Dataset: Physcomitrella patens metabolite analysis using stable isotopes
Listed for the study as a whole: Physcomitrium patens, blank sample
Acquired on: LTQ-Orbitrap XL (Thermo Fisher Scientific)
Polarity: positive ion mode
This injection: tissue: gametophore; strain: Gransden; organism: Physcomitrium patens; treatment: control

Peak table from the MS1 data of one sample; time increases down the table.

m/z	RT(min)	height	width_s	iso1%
346.332	38.13	4.0e4	13	18
311.185	38.13	2.3e4	13	-
518.324	38.18	1.2e5	13	25
307.206	38.31	3.5e4	14	18
343.227	38.31	2.1e4	14	-
679.390	38.36	1.7e5	14	33
661.379	38.36	6.8e4	14	39
499.327	38.36	3.6e4	11	30
432.238	38.36	2.6e4	22	22
517.337	38.36	2.4e4	14	30
720.416	38.45	4.8e4	14	29
703.390	38.45	4.7e4	14	37
542.324	38.45	2.2e4	14	31
685.379	38.45	2.1e4	14	-
264.217	38.59	2.1e4	17	-
850.760	38.64	5.2e4	39	65
494.324	38.64	3.5e4	14	23
850.510	38.64	2.5e4	39	-
599.410	38.68	5.2e4	34	42
851.011	38.68	4.5e4	42	-
344.316	38.73	2.2e4	17	-
223.096	38.82	2.8e4	14	-
327.008	38.97	2.5e4	20	-
329.005	38.97	2.1e4	20	-
1160.134	39.06	2.9e4	30	-
1160.636	39.11	1.1e5	33	28
720.417	39.11	7.7e4	11	38
703.390	39.11	5.8e4	11	28
679.390	39.11	5.7e4	14	33
517.337	39.11	3.8e4	14	21
541.337	39.11	3.2e4	11	33
696.417	39.15	7.7e4	14	38
471.295	39.20	8.1e4	11	27
1161.137	39.20	7.3e4	33	18
1160.385	39.20	6.8e4	33	138
506.333	39.20	6.5e4	11	24
865.458	39.20	2.5e4	14	52
489.306	39.20	2.3e4	11	-
327.253	39.20	2.0e4	11	-
478.293	39.34	8.7e4	14	25
